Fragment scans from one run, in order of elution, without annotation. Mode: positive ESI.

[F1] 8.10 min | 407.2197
407.2254[1000]; 305.2449[386]
369.1210[156]; 327.0819[129]
126.1301[125]; 268.9729[111]
148.0072[103]; 223.1896[101]
404.7963[101]; 166.0922[97]
203.1506[96]; 381.2542[96]
341.1523[94]; 349.2666[92]
249.0954[86]; 365.2715[84]
133.0858[82]; 135.0047[82]
291.1429[82]; 404.2800[82]
306.2411[78]; 315.1595[78]

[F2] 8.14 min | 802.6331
339.2848[1000]; 525.3350[1000]
523.3259[995]; 341.3125[787]
605.5531[518]; 606.5580[406]
340.3048[371]; 605.3080[330]
623.5524[289]; 480.3174[284]
501.3320[279]; 107.0101[259]
267.2518[259]; 413.2513[259]
624.5847[244]; 382.8299[239]
393.2435[239]; 532.8888[234]
365.2075[228]; 607.5627[228]
783.5093[228]; 800.4720[228]

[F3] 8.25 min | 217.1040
217.1063[1000]; 215.1243[143]
128.9570[88]; 175.9529[81]
213.1570[79]; 215.0920[79]
130.9666[77]; 214.2477[75]
158.0606[73]

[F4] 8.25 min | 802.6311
341.3047[1000]; 339.2917[972]
523.3318[909]; 525.3422[486]
605.5402[387]; 524.3264[316]
606.5563[292]; 623.5609[273]
340.2888[265]; 469.3177[229]
124.1249[202]; 415.2431[202]
220.1769[194]; 375.2333[190]
165.1321[186]; 181.1183[186]
226.9545[186]; 802.6431[186]
469.2875[182]; 663.9103[182]
248.1323[178]; 343.3204[178]

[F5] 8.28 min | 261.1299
261.1334[1000]; 259.2831[224]
259.0827[96]; 239.9456[90]
109.0636[84]; 133.9711[84]
199.7900[84]; 258.2760[73]
259.1221[54]

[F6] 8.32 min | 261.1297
261.1316[1000]; 259.2832[169]
137.1001[81]; 249.9591[79]
207.1770[71]; 221.9038[69]
259.1143[69]; 239.9881[64]
107.0838[63]; 259.1488[61]
121.0624[57]; 226.2522[57]
245.0915[55]; 259.2065[55]
239.0612[53]; 258.2751[53]
193.0581[52]; 257.9746[52]
173.1083[51]; 127.0342[47]
203.0934[47]; 213.0053[47]

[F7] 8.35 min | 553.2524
553.2560[1000]; 551.3511[167]
366.9917[55]; 142.0623[52]
551.2493[52]; 521.3345[49]
264.9205[46]; 226.9562[45]
504.8532[45]; 437.2376[42]
512.6981[42]; 337.0408[41]
412.2675[41]; 257.8214[41]
311.2574[40]; 119.0828[39]
387.2090[39]; 532.3819[39]
233.1396[38]; 537.3839[38]
275.2265[37]; 374.9011[37]

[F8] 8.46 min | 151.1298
135.1052[1000]; 136.1113[312]
134.0969[237]; 120.0800[230]
121.0807[122]; 138.1069[108]
94.0537[89]; 149.0256[89]
72.0849[87]; 110.0073[87]
107.0869[77]

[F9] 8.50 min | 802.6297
523.3235[1000]; 339.2899[743]
605.5487[534]; 341.3045[422]
525.3397[395]; 158.9679[245]
342.3080[238]; 343.3129[221]
243.0876[189]; 606.5514[181]
526.3452[169]; 799.4679[142]
623.5659[137]; 265.1455[127]
199.1416[125]; 247.2407[125]
123.1143[120]; 219.0395[120]
799.6891[120]; 415.2729[118]
625.5823[118]; 337.3057[113]

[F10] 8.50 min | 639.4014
637.3060[1000]; 393.0898[512]
337.0258[375]; 525.1775[342]
639.4051[340]; 581.2387[320]
582.2507[219]; 163.0122[190]
413.0459[154]; 147.1168[117]
261.0018[113]; 255.2384[111]
526.1876[105]; 198.1404[103]
314.1795[97]; 338.0367[93]
243.0755[89]; 311.1609[89]
582.1218[89]; 527.1870[87]
421.4955[85]; 256.1197[83]

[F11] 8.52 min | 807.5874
807.5949[1000]; 523.3239[130]
525.3356[69]; 339.2888[38]
524.3281[35]; 606.5559[27]
526.3398[22]; 173.0781[17]
341.3042[16]; 226.9609[16]
243.9476[15]; 503.3474[15]
805.0850[14]; 185.0438[13]
362.9298[13]; 645.5459[13]
486.7931[11]; 804.6243[11]
523.3969[10]; 805.4599[10]
177.1655[9]; 708.7332[9]

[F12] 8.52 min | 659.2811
659.2847[1000]; 247.2091[33]
657.3604[33]; 348.2307[32]
437.9178[30]; 338.2267[29]
337.0239[28]; 227.9654[27]
243.9445[27]; 305.1668[27]
343.2326[27]; 449.7592[27]
227.0081[26]; 378.2308[26]
318.9261[26]; 334.1881[25]
583.2640[25]; 572.0977[24]
640.3138[24]; 235.1682[23]
596.1500[23]; 639.3057[23]

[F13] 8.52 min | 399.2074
399.2118[1000]; 356.1508[65]
397.1807[64]; 329.2489[63]
207.1350[61]; 385.6694[60]
376.7154[59]; 397.1441[57]
215.0877[55]; 362.2062[53]
396.2481[52]; 261.0497[49]
356.9167[49]; 362.1721[49]
377.6738[49]; 397.2882[49]
374.1479[47]; 380.8123[47]
287.1244[44]; 235.1469[43]
318.0278[43]; 333.2794[43]

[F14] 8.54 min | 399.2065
399.2093[1000]; 374.1628[88]
305.1247[87]; 231.0820[81]
331.2082[81]; 377.1515[79]
244.0934[75]; 300.1508[75]
272.9413[70]; 147.1227[69]
165.0171[69]; 266.9654[64]
357.1494[64]; 349.2856[60]
365.1486[60]; 350.9684[58]
109.1011[55]; 283.2599[55]
157.1190[52]; 265.9684[46]
397.2745[39]

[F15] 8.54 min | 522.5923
522.5953[1000]; 270.3170[100]
149.1010[77]; 481.2159[64]
305.9211[60]; 520.5908[59]
519.2936[57]; 283.0490[54]
520.3370[54]; 156.0335[52]
422.3322[52]; 480.5003[51]
297.2005[49]; 89.9410[47]
391.1273[46]; 435.1860[46]
454.1790[46]; 520.3960[46]
155.1054[45]

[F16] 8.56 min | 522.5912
522.5952[1000]; 354.2189[47]
271.1102[40]; 270.9759[37]
280.1710[37]; 281.0643[36]
415.7505[36]; 416.2416[36]
455.3333[36]; 277.1750[35]
364.7551[33]; 520.5854[33]
449.2316[32]; 438.1799[32]
439.7765[32]; 504.3230[32]
247.0525[31]; 456.1319[31]
414.8869[30]; 520.8366[30]
197.9748[29]; 232.1661[29]

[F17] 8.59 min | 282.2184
282.2212[1000]; 134.0973[221]
259.1534[73]; 211.1388[66]
147.9979[59]; 121.0981[58]
179.9078[58]; 164.0731[53]
157.0146[52]; 111.1181[50]
242.2386[50]; 93.0644[49]
151.1540[49]; 257.0629[48]
226.1487[47]; 254.1427[46]
165.1683[45]; 210.1291[45]
218.1980[43]; 279.1832[42]
137.1335[41]

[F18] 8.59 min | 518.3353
518.3412[1000]; 479.2722[332]
158.9729[279]; 485.7931[279]
102.0651[264]; 333.1816[202]
293.2389[197]; 270.3079[192]
335.1093[192]; 503.2118[183]
507.3602[173]; 450.8106[168]
516.3595[135]; 475.8141[130]

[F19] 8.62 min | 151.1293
135.1047[1000]; 151.1321[386]
134.0963[240]; 136.1087[173]
149.0215[84]; 110.9297[75]
121.0021[75]; 133.9602[73]
121.0874[67]

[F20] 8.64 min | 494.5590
373.2182[1000]; 294.9661[941]
242.2886[868]; 308.1503[794]
412.2866[750]; 492.3328[691]
148.1193[677]; 288.9269[647]
166.0905[632]; 408.2243[632]
430.9149[632]; 156.0665[618]
210.1159[618]; 174.0245[603]
243.2900[603]; 221.1474[588]
336.3860[588]; 226.9504[574]
295.2635[574]; 321.2017[574]
181.0978[559]; 468.4626[559]

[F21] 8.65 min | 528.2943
439.2091[1000]; 440.2130[596]
480.2838[456]; 528.2980[348]
481.2831[252]; 525.2873[229]
441.2095[204]; 175.0697[202]
259.1330[173]; 383.1442[158]
231.0646[140]; 423.2233[137]
392.2099[119]; 490.8681[106]
149.1089[102]; 251.0380[100]
368.1486[100]; 366.1448[98]
219.0618[96]; 424.2237[96]
441.2690[96]; 526.2997[96]

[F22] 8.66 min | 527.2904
439.2091[1000]; 527.2968[700]
480.2824[502]; 525.2883[210]
440.2129[203]; 481.2881[152]
524.5980[89]; 231.0644[81]
383.1459[80]; 423.2128[77]
175.0748[54]; 441.2158[51]
366.1416[38]; 524.5468[38]
272.1381[37]; 482.2816[36]
496.2843[36]; 365.1356[35]
395.2208[34]; 417.3731[31]
447.3678[31]; 232.0714[30]

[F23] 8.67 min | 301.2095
107.0848[1000]; 257.1532[880]
251.2150[860]; 284.2872[860]
123.1191[840]; 299.1537[820]
235.1327[800]; 299.2140[800]
129.0708[780]; 263.1995[780]
187.0747[740]; 278.9051[740]
239.8978[720]; 241.2773[700]
258.2749[540]

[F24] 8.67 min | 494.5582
494.5646[1000]; 288.9176[137]
463.2970[121]; 254.1508[119]
392.3109[109]; 232.1340[103]
337.1533[101]; 210.1133[93]
343.2010[91]; 439.3951[87]
135.0172[83]; 226.9567[83]
339.2280[83]; 459.4165[83]
491.0629[77]; 491.2883[75]
220.9318[73]; 486.8392[73]
356.9710[69]; 492.5193[56]

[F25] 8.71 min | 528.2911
480.2854[1000]; 439.2116[264]
481.2885[192]; 528.2968[143]
482.2879[127]; 423.2185[89]
424.2169[73]; 440.2118[70]
232.0739[70]; 525.2989[70]
257.1155[64]; 395.2132[64]
494.5291[62]; 120.9921[59]
396.2447[58]; 231.0577[55]
526.2903[52]; 357.3495[48]
413.2886[47]; 483.3084[46]
256.9604[46]; 131.0845[44]

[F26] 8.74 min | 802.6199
523.3237[1000]; 339.2889[729]
341.3073[544]; 525.3419[454]
605.5491[381]; 342.3053[374]
340.2966[256]; 265.2538[211]
606.5472[211]; 430.9233[201]
267.2720[185]; 623.5619[138]
121.0974[130]; 453.3420[128]
524.9340[128]; 123.1135[125]
529.0311[125]; 605.2574[125]
606.5015[125]; 527.3009[123]
524.3279[118]; 483.3506[115]

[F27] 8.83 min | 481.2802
406.2150[1000]; 273.1474[565]
424.2209[165]; 407.2155[164]
392.1949[127]; 425.2371[112]
479.2800[112]; 272.1391[107]
274.1525[93]; 391.1945[86]
406.2862[85]; 198.1682[83]
216.9301[79]; 262.7052[73]
479.3326[72]; 330.9201[71]
397.2163[69]; 364.1605[68]
389.2181[68]; 397.3199[68]
413.8239[66]; 451.2142[65]

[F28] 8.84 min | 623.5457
341.3060[1000]; 339.2905[836]
605.5500[782]; 606.5513[303]
342.3103[288]; 340.2909[217]
247.2439[103]; 607.5497[101]
265.2564[69]; 605.6418[67]
342.3706[64]; 141.1273[62]
93.0733[61]; 226.9525[59]
285.2763[57]; 205.1941[56]
438.8573[54]; 121.1010[53]
267.2733[53]; 332.9392[53]
343.2302[51]; 606.6346[51]

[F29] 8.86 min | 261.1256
259.0808[1000]; 259.1543[795]
259.1142[684]; 237.0853[521]
241.1434[478]; 244.1280[427]
174.1207[419]; 107.9646[410]
223.0236[359]; 231.0580[333]
83.8850[325]; 169.0826[325]
257.1649[325]; 259.2846[290]

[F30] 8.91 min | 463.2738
95.0899[1000]; 155.1050[984]
337.1412[855]; 432.7339[839]
177.1106[806]; 326.0726[806]
135.1154[758]; 161.0182[758]
398.9229[742]; 194.9820[710]
244.9585[710]; 421.2386[710]
422.2765[710]; 227.0528[677]
269.2430[677]; 285.0380[661]
461.3154[661]; 222.1595[645]
426.3053[645]; 404.9663[629]
420.4101[613]; 329.1987[581]

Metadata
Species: Cyanobacteria
Mass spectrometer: maXis
Preparation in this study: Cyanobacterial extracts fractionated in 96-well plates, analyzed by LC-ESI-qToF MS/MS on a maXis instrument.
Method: LC-ESI-qToF MS/MS, maXis
Title: Cyanobacteria
